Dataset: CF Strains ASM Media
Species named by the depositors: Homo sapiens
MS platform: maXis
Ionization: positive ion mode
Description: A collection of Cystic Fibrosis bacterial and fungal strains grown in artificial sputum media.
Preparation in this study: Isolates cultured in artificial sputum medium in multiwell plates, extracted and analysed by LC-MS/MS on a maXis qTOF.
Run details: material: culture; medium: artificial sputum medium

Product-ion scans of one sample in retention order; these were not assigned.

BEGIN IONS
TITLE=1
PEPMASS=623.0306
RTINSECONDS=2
125.9952 18
165.0000 13
254.9157 13
268.9915 13
289.9399 15
290.0042 15
290.9831 12
304.1605 13
331.9534 33
333.9388 13
351.9603 13
353.9633 18
372.9895 15
373.9635 18
393.9705 52
413.9771 29
415.9724 24
416.9684 12
455.9818 62
457.9785 21
458.9715 12
475.9975 30
477.9889 40
540.0060 82
541.0000 28
558.0126 23
560.0069 16
623.0289 100
END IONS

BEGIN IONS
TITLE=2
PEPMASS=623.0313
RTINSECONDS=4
125.9951 10
246.9191 16
287.9470 17
288.9337 9
315.9768 12
331.9545 20
333.9495 11
349.9532 16
351.9520 16
369.9969 10
393.9667 10
394.0399 11
395.9675 9
413.9765 18
415.9714 18
455.9828 28
458.0134 11
473.9801 10
475.9908 36
477.9946 16
499.5776 10
536.7487 10
540.0063 73
541.0068 19
557.2083 11
558.0222 45
592.5016 10
623.0297 100
END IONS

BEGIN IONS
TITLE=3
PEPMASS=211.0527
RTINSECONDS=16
90.9605 7
91.0400 11
113.0222 5
140.0221 11
154.0408 6
167.0372 8
168.0424 100
169.0442 20
181.0471 18
182.0527 11
183.0603 13
196.0305 21
200.0238 6
211.0509 59
END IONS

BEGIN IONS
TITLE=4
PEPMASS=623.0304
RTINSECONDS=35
125.9976 22
161.0585 15
168.0043 10
186.9718 14
204.9715 16
264.9351 12
270.9481 12
285.9397 13
289.9475 11
290.9312 10
291.9368 10
309.9485 12
391.9581 10
393.9705 13
413.9732 11
415.9726 17
432.0715 12
455.9861 20
456.0516 10
457.9753 14
475.9981 25
477.9849 48
478.9797 23
540.0049 94
541.0069 23
558.0146 49
586.7153 13
623.0328 100
END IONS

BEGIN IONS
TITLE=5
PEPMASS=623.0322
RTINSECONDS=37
206.9680 10
245.9287 12
296.8455 11
311.9534 8
329.9667 9
331.9501 12
351.9525 17
373.9697 12
379.0457 12
393.9641 19
413.9818 13
414.9700 9
415.9746 19
416.9471 11
418.3405 12
455.9877 8
456.9933 8
457.9817 12
475.9917 23
476.9980 8
477.9893 20
478.9958 8
521.9958 13
540.0040 100
541.0085 11
558.0127 22
623.0334 82
END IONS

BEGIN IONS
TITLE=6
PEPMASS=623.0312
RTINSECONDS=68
226.9763 9
229.9249 8
238.8616 8
250.9116 9
280.2037 8
289.9421 10
292.9234 20
329.9565 11
331.9576 17
333.9533 11
342.1584 9
371.9957 9
391.9760 10
392.8927 8
393.9704 11
413.9747 13
414.9903 9
415.9682 15
446.8766 11
455.9825 19
475.9942 10
476.9929 11
477.9889 30
478.9975 12
540.0057 66
558.0155 36
607.8467 9
623.0287 100
END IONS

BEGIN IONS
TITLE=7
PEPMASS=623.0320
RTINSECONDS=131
80.9536 13
131.0772 14
168.0116 15
191.9599 13
208.0252 16
208.9926 15
246.9228 14
263.9364 16
287.9571 15
290.9262 17
311.9560 21
314.6680 14
333.9576 21
348.9581 14
353.9443 15
393.9642 23
413.9824 15
433.9745 16
435.9645 13
455.9832 14
474.7346 14
475.9904 26
477.9905 54
540.0062 100
541.0090 32
558.0214 20
597.2108 15
623.0309 84
END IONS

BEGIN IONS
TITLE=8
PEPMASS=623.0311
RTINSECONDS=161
155.1228 9
185.9540 9
247.9390 14
249.9852 11
292.9281 9
310.0131 10
331.9582 12
348.1824 10
351.9625 18
356.9500 9
360.8854 10
373.9641 11
393.9672 12
411.9952 12
413.9774 13
415.9712 14
455.9899 26
457.9761 10
458.9679 9
475.9932 26
477.9928 23
493.9955 12
540.0093 64
542.5499 9
558.0143 28
559.0092 11
596.1036 9
623.0300 100
END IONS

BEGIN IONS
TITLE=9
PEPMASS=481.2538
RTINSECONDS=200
52.9039 12
86.0980 13
118.0843 11
120.0843 26
139.0394 11
178.0673 12
182.0550 11
204.9830 11
211.1385 13
215.1467 15
224.1048 11
226.1179 12
230.0838 10
244.1257 10
252.1197 100
253.1208 21
253.1779 12
254.1182 17
264.1495 11
266.1143 10
274.0887 11
281.0600 11
284.1209 14
297.1331 11
304.1505 12
404.2271 10
455.1812 12
460.2165 11
END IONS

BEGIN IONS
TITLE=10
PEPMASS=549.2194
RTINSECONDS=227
100.0790 8
129.1024 12
139.0382 13
139.0769 7
141.0459 7
155.0807 7
155.1228 8
157.0500 7
166.0872 6
188.0737 12
195.1029 10
200.1423 8
212.1048 6
215.1409 7
226.1209 8
235.1072 7
244.1412 8
268.0945 10
276.1097 9
286.1045 100
287.1073 28
288.1200 9
290.9567 7
294.1732 7
305.2782 7
306.1402 8
401.9721 7
518.7308 8
END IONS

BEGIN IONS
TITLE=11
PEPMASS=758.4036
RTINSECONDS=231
184.1502 14
203.2505 14
215.1437 13
227.1052 20
229.1228 18
236.0957 14
242.1635 16
245.1086 13
268.1653 22
288.0782 15
298.1858 16
316.1752 24
317.1657 16
331.1624 15
344.1815 100
344.2394 13
345.1908 23
378.1906 13
471.2242 20
472.8866 18
491.2409 21
503.2418 13
504.2144 13
528.9946 13
588.3038 57
589.3045 32
659.3647 13
758.4118 19
END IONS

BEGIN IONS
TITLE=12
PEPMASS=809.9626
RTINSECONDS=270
115.0390 15
163.0576 11
166.0922 10
171.1228 12
248.0891 13
306.1679 11
347.9523 10
359.9530 12
360.1911 100
361.1898 15
405.0026 10
431.3486 10
447.8609 14
459.2616 22
485.7378 14
495.0878 10
513.2758 12
537.2747 10
541.6794 13
565.4275 13
574.8158 13
591.2114 12
606.7843 10
653.3198 11
656.1376 12
687.4459 10
697.7728 10
728.9470 10
END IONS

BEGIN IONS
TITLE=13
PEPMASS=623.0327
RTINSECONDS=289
103.0074 14
157.0425 12
168.9765 13
182.1166 13
184.0721 14
186.9637 17
206.1686 13
247.0227 13
311.9480 13
329.9554 12
331.9559 17
351.9544 12
352.9538 12
353.9570 16
393.9655 25
413.9832 18
426.1010 12
455.9860 23
475.9945 28
477.9897 43
478.9851 19
480.0070 13
540.0049 86
540.1169 12
541.0052 28
558.0192 29
602.3856 12
623.0323 100
END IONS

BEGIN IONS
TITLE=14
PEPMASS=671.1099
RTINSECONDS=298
94.0689 9
142.9906 7
190.0366 8
211.0896 7
241.1467 7
246.0045 19
247.0006 7
257.0671 7
257.1531 9
270.2612 8
292.8719 7
299.1372 7
303.0554 11
339.0475 9
347.0475 100
347.0869 8
347.2581 7
348.0557 11
349.0421 19
349.2043 7
351.1741 8
383.2325 8
415.2677 7
450.1011 8
470.7015 8
473.2841 8
546.2225 8
667.3821 7
END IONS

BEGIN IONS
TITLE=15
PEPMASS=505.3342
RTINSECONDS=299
103.0942 6
106.0681 6
113.1493 7
120.0603 8
139.1120 7
144.0767 8
149.0266 6
168.0115 11
174.0581 7
175.1140 7
184.0855 6
201.1362 7
202.1057 7
213.1075 7
241.1531 6
242.1234 6
260.1649 6
295.1592 6
326.1713 6
341.9824 7
369.0242 6
371.1187 7
385.0094 6
406.1837 7
429.2721 11
487.2198 8
501.3218 7
505.3347 100
END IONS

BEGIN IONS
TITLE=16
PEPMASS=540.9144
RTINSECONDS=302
114.0391 14
120.0516 9
153.0001 24
182.0715 11
200.9558 32
202.9513 13
209.0586 15
210.0696 23
213.9587 10
226.0685 9
233.0361 10
267.8291 14
279.0905 10
352.9493 48
353.4096 10
353.9543 22
354.9447 71
355.9525 16
369.2027 10
379.0331 100
380.0392 26
381.0310 82
382.0356 19
444.9174 14
444.9455 14
447.9158 10
538.9225 10
540.9147 38
END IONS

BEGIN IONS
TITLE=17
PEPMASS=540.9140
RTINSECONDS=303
121.0284 10
153.0014 29
153.0378 4
200.9555 11
202.9524 10
209.0557 8
210.0693 13
211.0740 5
226.0575 5
274.0324 11
300.1182 5
352.9489 86
353.9521 13
354.9453 100
355.9479 12
356.9457 8
379.0324 68
380.0354 12
381.0315 80
382.0337 11
383.0375 7
442.9216 4
444.9271 8
446.9225 9
458.9478 5
461.9510 4
538.9136 15
540.9143 37
END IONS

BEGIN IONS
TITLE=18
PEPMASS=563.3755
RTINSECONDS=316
115.0348 5
181.1201 7
182.1193 6
184.0721 7
190.0367 8
198.0947 6
208.1054 7
208.9752 6
209.0902 6
232.0539 6
233.1909 6
263.1231 7
299.0722 8
322.0415 5
342.0927 5
361.1157 7
374.1233 5
384.9998 6
386.9035 5
389.2492 5
397.1126 6
399.1116 5
405.0387 6
409.1458 6
413.0028 7
435.9270 7
460.7411 6
563.3784 100
END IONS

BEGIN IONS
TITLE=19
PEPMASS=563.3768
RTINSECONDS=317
95.1014 9
136.0669 9
136.9355 8
168.0116 11
175.1193 9
215.1176 10
219.1687 8
233.1121 9
282.1843 9
289.3281 9
294.1153 12
309.2052 7
320.9973 8
327.0732 8
328.3687 14
337.1109 9
341.0018 10
353.2304 8
373.2320 8
380.2891 8
400.9726 8
403.4163 8
418.9303 8
433.1882 9
462.1804 9
487.3167 8
503.2958 8
563.3757 100
END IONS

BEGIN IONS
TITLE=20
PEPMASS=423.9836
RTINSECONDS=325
123.0894 10
131.0021 13
173.9664 11
207.9535 9
208.8230 9
209.9910 10
223.1387 10
226.9078 8
231.9692 9
244.1691 100
245.1763 22
248.0298 9
248.9950 9
283.9400 10
289.0082 33
290.0157 8
293.9414 11
295.0296 9
296.9824 8
299.9992 10
307.0225 33
311.1937 10
319.0166 11
319.9617 8
320.9985 21
324.2249 12
330.9781 8
335.9840 8
END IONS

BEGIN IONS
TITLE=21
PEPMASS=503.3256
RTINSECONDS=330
113.1008 6
140.1009 7
146.0304 7
229.1080 6
244.1681 100
245.1719 16
245.2234 9
246.1738 8
247.1697 7
251.9681 5
253.1243 6
255.0064 6
259.9792 6
260.1638 37
261.1689 20
279.1405 9
290.0623 6
321.2040 5
330.9819 6
332.2126 7
348.0342 5
360.9951 6
374.8622 6
387.2049 6
393.1930 5
415.2401 5
430.1815 6
477.0634 6
END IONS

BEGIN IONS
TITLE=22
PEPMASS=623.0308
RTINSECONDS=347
97.1340 14
131.0021 15
151.0085 22
185.9514 24
247.9328 18
252.2655 27
261.1183 14
264.2643 29
265.2751 19
269.9399 20
282.2793 89
283.2786 20
296.9448 18
309.9677 15
369.9673 14
393.9698 33
395.9649 15
413.9800 20
455.9881 32
475.9892 28
479.9925 14
501.6605 17
540.0042 100
542.0038 19
550.3800 14
558.0233 17
619.3998 18
623.0272 64
END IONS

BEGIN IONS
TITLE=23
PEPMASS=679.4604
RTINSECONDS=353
138.9080 10
209.9878 10
235.8880 9
251.1481 9
303.1215 9
328.2567 9
333.1658 8
341.2033 10
381.1187 8
391.2478 9
396.9936 8
397.6712 11
437.1936 27
437.2351 10
438.1952 10
446.0957 9
471.1245 9
480.9523 9
501.4195 9
506.3547 11
565.2809 11
568.0254 8
596.0206 10
620.4683 9
624.3018 9
641.3434 8
677.4286 10
679.4594 100
END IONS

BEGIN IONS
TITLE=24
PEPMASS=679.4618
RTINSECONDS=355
164.9338 11
221.1211 10
247.1446 15
249.1801 19
323.1555 10
335.2279 10
339.1834 10
359.2106 11
364.1099 13
366.2220 10
366.2714 10
367.2726 14
370.8624 10
375.2085 14
391.0083 10
431.0063 10
437.1850 11
445.2945 15
484.3372 10
511.0672 10
534.9369 11
553.3124 10
565.0356 17
586.8553 10
592.3143 10
595.9580 12
645.2816 11
679.4584 100
END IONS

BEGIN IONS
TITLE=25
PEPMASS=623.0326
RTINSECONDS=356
124.1614 14
167.0262 17
168.0039 14
177.1005 16
259.9153 17
270.9876 14
275.9315 15
287.9451 16
307.1638 15
333.1299 15
333.9489 22
337.2338 15
342.2143 17
351.9688 18
359.2221 14
383.2059 14
393.9730 33
413.9770 22
455.9922 40
457.9873 16
475.9948 28
477.9913 28
478.9864 20
539.6416 14
540.0111 61
541.0109 25
558.0174 43
623.0303 100
END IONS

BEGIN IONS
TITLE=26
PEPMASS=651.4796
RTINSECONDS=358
97.0655 9
115.0349 12
119.9277 12
140.0727 10
149.0947 10
158.9140 9
202.1046 9
255.1176 10
281.1202 9
335.1758 11
335.2211 21
336.2248 10
337.2361 100
338.2363 33
339.2422 17
341.2076 9
342.1261 10
350.1999 9
400.7260 9
425.2729 10
425.8388 11
435.9358 9
453.1885 11
454.1770 9
461.1512 10
507.1386 10
517.0484 10
538.6356 9
END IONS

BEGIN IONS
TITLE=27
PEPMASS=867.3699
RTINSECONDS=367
241.9931 3
259.8408 3
385.2390 3
437.1923 12
438.1940 5
453.1666 100
454.1706 29
455.1681 19
457.1796 3
END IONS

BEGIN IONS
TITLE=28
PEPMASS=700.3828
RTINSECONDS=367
60.9884 4
210.8209 3
249.1796 3
268.2651 4
269.1740 3
286.1796 100
287.1851 26
288.1824 4
288.9929 4
290.2795 3
303.1939 3
333.9787 3
341.0268 3
343.2255 3
347.9037 4
394.9284 4
395.0311 3
413.2728 4
415.2432 3
437.1950 16
437.2936 3
END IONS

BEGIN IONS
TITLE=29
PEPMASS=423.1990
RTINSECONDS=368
111.0425 11
150.9668 13
155.9606 9
209.9906 10
228.9813 12
234.0323 11
253.9563 10
256.8918 10
270.9709 10
274.9915 14
275.9905 12
289.0074 17
290.0082 15
291.0072 11
293.9308 12
294.9985 10
298.2269 11
300.0029 10
303.0107 12
307.0141 42
314.0473 10
319.0072 12
320.9998 13
321.9948 10
358.9880 12
366.2596 11
377.9700 12
423.1957 100
END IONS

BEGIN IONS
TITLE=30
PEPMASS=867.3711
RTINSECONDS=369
114.0136 5
230.8833 5
250.1912 8
311.2581 26
312.2590 8
315.9771 7
351.6774 6
387.1886 8
391.2162 6
424.8664 7
424.9319 5
436.2421 7
437.1930 20
439.1949 7
445.5415 6
452.2802 6
453.1661 100
453.2253 9
453.2700 7
454.1727 9
455.1721 11
457.1777 8
505.2860 6
530.0648 7
536.3210 6
553.0686 6
581.3920 10
827.0312 6
END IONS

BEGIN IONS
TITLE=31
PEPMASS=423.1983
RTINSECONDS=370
118.9088 14
131.0567 11
199.1368 12
217.1076 16
223.0288 10
224.9447 10
225.9655 12
227.9930 11
247.1977 13
250.0877 10
250.9718 10
289.0115 28
295.2003 12
300.0081 15
305.9663 12
306.1541 13
307.0199 10
308.0271 22
317.1978 16
320.9991 35
331.9915 18
332.9835 12
333.9938 21
335.9825 16
379.2004 10
390.3049 13
414.9118 10
423.1986 100
END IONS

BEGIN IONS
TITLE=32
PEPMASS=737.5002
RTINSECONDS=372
129.0573 8
135.0810 7
251.9933 8
286.1787 7
310.0062 6
311.2570 6
317.1165 6
324.1367 8
327.0229 6
368.8708 7
411.0421 6
412.2762 8
415.9817 7
419.0687 7
422.9149 6
423.1806 7
431.5019 7
433.2544 6
437.0362 6
437.1343 6
437.1935 100
438.1999 32
439.2056 10
451.1698 6
454.1769 6
492.2528 6
595.0172 6
737.5033 59
END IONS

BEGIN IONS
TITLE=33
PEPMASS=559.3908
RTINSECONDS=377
142.0865 14
157.1371 12
160.0610 9
168.0098 8
179.9155 10
183.1132 9
184.0747 11
220.1908 8
249.1078 9
252.2487 10
264.2205 8
270.1792 23
270.1854 10
272.2020 68
273.2115 18
288.1957 100
289.1978 19
291.1939 10
301.3073 12
336.9938 8
345.3578 10
371.2374 8
384.8806 9
389.2098 11
393.2675 9
397.1482 9
513.3749 8
556.2830 11
END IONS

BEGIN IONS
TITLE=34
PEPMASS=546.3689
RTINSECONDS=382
133.0853 39
142.9529 26
157.0974 32
177.1111 26
187.0576 33
195.9408 26
196.8657 26
216.1218 32
265.1587 28
272.2031 33
277.0290 28
284.1713 26
298.2034 30
303.0043 31
305.1743 44
315.0455 25
327.1272 25
337.0417 36
337.0997 55
339.1140 28
342.8876 30
382.2618 28
402.0800 30
412.0019 36
429.2544 28
487.1545 31
510.2500 31
546.3709 100
END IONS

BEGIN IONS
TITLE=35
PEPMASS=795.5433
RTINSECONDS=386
164.9311 10
165.0971 12
171.0603 15
175.1322 11
181.0878 12
234.1733 23
321.2391 11
347.0276 10
371.1606 9
379.1342 13
383.2442 10
425.1737 11
431.9803 10
437.1892 12
461.1973 11
474.2576 12
522.2812 10
522.9083 12
538.3854 10
649.1647 9
706.1992 9
723.9532 11
729.9076 11
734.3019 11
751.0355 16
751.9783 11
793.6020 12
795.5417 100
END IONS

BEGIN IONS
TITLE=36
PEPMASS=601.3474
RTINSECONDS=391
136.0600 3
194.0699 4
275.9745 3
277.1514 3
282.2782 13
305.1534 3
321.2361 4
321.6888 3
322.1560 4
322.2701 17
323.1602 100
323.2832 6
324.1629 24
328.2284 3
339.2532 3
339.3005 4
343.9965 4
366.9872 3
484.2544 3
END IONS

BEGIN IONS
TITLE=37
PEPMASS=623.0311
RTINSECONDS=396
100.0969 23
257.1121 34
269.9448 27
282.2798 50
289.9717 30
313.8646 24
322.2752 50
349.9693 27
350.9403 24
351.9627 30
354.9923 29
375.9830 25
393.9717 40
394.9635 28
395.9650 27
414.9809 36
415.9654 39
446.2222 26
475.9896 72
477.9966 49
520.1400 28
521.3240 28
533.2603 27
540.0048 88
558.0198 32
559.0267 23
561.2808 27
623.0359 100
END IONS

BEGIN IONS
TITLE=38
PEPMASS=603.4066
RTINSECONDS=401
144.0672 13
159.1169 15
184.0747 11
248.9321 12
270.9023 11
282.2736 29
301.1349 10
308.2235 10
309.2119 11
316.1152 16
319.2330 14
320.9971 11
322.1699 11
322.2821 14
323.2483 13
323.8239 16
324.2892 10
327.1053 10
334.1898 13
334.9898 10
382.0235 12
394.1787 14
401.7090 15
447.0242 10
447.2932 11
489.9484 10
502.2836 12
603.4059 100
END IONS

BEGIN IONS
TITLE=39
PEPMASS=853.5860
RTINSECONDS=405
115.0817 13
149.1310 11
175.1324 10
265.2653 14
267.1075 10
292.8450 10
330.9781 11
339.2923 11
346.2674 13
353.3013 10
379.3282 10
407.1980 12
437.1938 10
484.7966 9
499.2500 11
504.8934 12
516.9937 10
518.3234 9
521.2012 12
524.2681 16
556.3043 10
556.9656 9
608.3771 10
694.4637 9
779.0820 12
809.0096 12
851.4599 11
853.5845 100
END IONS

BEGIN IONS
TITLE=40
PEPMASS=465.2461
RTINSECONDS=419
80.9768 4
98.9863 5
99.0436 5
101.0598 5
118.0951 3
123.0783 4
137.0937 4
192.0975 4
198.9650 8
231.0889 4
242.9592 6
252.1320 4
274.1215 4
275.1955 4
279.2067 4
284.1912 4
286.1785 4
308.1537 4
309.1770 4
327.2857 7
332.0674 4
336.1879 5
365.3208 4
399.2585 4
405.1707 4
445.2608 5
463.2268 4
465.2458 100
END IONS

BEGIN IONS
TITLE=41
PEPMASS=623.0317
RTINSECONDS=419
104.0937 22
105.9945 21
244.9338 20
267.1580 28
270.8827 18
273.0233 19
283.0176 20
291.9339 21
319.2233 29
323.2499 20
331.9572 20
332.9410 21
351.9648 28
354.9600 21
373.9887 18
393.9730 37
413.9795 22
415.9698 45
475.9920 48
477.9855 31
479.0188 21
494.0093 28
495.9552 21
532.8835 23
540.0065 100
540.0883 36
558.0121 33
623.0316 55
END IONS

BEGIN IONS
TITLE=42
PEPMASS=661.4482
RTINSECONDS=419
109.0989 13
173.1309 15
181.0880 17
184.0714 16
286.1873 15
289.1251 19
295.2070 13
299.1960 21
319.2273 25
325.8770 19
332.2450 14
346.2044 15
363.2910 15
365.7541 15
379.2777 13
413.2694 14
431.2785 20
461.3257 16
477.2497 15
505.2194 13
513.2399 14
514.1770 13
517.0975 17
544.3013 16
561.3604 14
582.3179 16
615.2852 14
661.4531 100
END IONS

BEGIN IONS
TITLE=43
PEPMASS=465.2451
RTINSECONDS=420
89.0613 11
97.1065 10
109.1031 13
147.0963 11
149.0168 13
161.0585 12
184.0747 11
198.9652 20
207.1029 12
220.9703 12
226.1417 15
233.0876 10
234.0719 14
239.1876 10
252.2424 13
264.0266 11
274.7702 11
283.1934 10
325.0485 10
327.2879 13
329.1145 10
355.0819 11
359.2142 11
371.1570 14
397.1838 10
423.3029 11
447.2932 14
465.2444 100
END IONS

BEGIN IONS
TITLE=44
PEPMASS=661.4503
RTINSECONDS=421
102.0553 11
129.1001 11
207.1315 11
211.1070 13
232.8843 11
245.0863 14
302.9105 13
305.1878 11
307.0206 13
319.2188 46
349.9464 13
361.2409 12
363.2037 12
365.0092 11
365.2334 12
377.2672 17
385.2122 11
394.3287 12
447.2007 11
457.9546 15
460.2632 13
483.1783 14
490.2828 13
529.2828 12
562.3801 14
659.0586 11
659.4056 11
661.4471 100
END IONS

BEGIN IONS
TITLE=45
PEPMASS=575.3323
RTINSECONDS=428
125.0979 14
148.9733 13
164.0110 10
181.1095 11
195.0070 10
213.1048 9
214.1566 11
246.1208 13
260.1587 8
277.2109 10
279.1571 16
281.1701 11
283.1501 9
285.1506 9
293.1970 13
299.1635 100
300.1626 14
305.1464 10
315.1655 9
316.9501 9
317.1728 25
317.2581 9
321.2325 10
371.0501 11
494.9821 9
503.1532 8
572.4739 8
573.3589 10
END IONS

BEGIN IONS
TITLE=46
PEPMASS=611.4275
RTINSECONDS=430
315.1576 14
316.1590 3
316.2278 4
317.2083 100
318.2125 22
321.2401 6
365.1461 3
END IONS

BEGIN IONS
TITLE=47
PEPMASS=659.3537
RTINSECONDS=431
192.1334 8
201.0602 8
210.1061 10
227.2020 17
243.0999 14
251.1451 7
269.9708 9
292.9923 7
300.0080 8
317.2092 70
318.2107 38
318.2587 9
319.2107 8
328.0768 7
333.9866 12
365.0170 8
365.1348 100
365.2670 8
366.1413 40
368.1302 7
369.9785 7
425.1783 7
448.2777 7
525.9361 8
574.4348 7
603.0298 8
655.9801 8
657.1720 9
END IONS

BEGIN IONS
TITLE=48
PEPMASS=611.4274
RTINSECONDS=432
98.9903 15
142.0866 15
182.0899 13
184.0748 13
227.2055 15
242.0585 11
247.1665 15
258.1745 13
296.9379 11
297.0783 11
299.2064 11
305.1602 10
315.1596 18
316.1613 13
317.1487 23
317.2072 100
318.1515 24
318.2152 25
319.2214 11
321.2421 21
340.2020 11
365.1310 12
367.3108 11
398.1791 10
427.1933 11
469.3446 12
527.2865 11
567.2539 11
END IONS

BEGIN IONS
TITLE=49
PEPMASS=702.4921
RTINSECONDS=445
93.0693 6
104.1100 6
119.0824 6
127.1495 6
135.0880 6
177.1112 7
184.0701 11
189.1119 6
242.2815 8
243.2882 6
283.2039 6
294.1254 7
319.2180 10
327.2425 6
328.1601 6
337.1477 6
337.2682 6
356.2372 6
361.1842 6
398.2986 7
399.8671 8
405.1591 6
406.2553 100
406.3411 12
407.2524 19
407.3211 7
408.2387 14
425.3469 6
END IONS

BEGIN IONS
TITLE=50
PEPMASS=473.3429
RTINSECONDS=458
123.1202 6
135.1224 5
137.0587 5
142.9479 5
142.9646 5
148.1131 5
158.1004 5
160.1340 5
167.1725 5
173.1353 6
184.0585 5
213.0727 4
215.1495 5
216.0923 5
222.1775 5
238.1189 5
248.8349 6
258.9287 5
273.1448 5
273.8253 5
275.1789 5
281.1331 5
291.9373 5
304.1573 5
362.1498 9
371.1838 5
374.3155 5
473.3437 100
END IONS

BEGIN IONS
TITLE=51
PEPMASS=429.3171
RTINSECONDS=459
107.9682 10
123.0805 10
144.0850 8
156.0699 8
157.1022 13
158.9865 10
168.0862 10
172.0706 10
173.1597 13
173.2225 7
175.1034 9
178.0804 9
208.2287 12
216.0952 9
221.1565 10
264.2722 11
282.2775 8
302.1705 7
324.3321 8
327.0729 8
353.2451 11
383.2445 7
391.2872 9
393.7841 7
401.1912 8
409.1698 8
427.2136 8
429.3184 100
END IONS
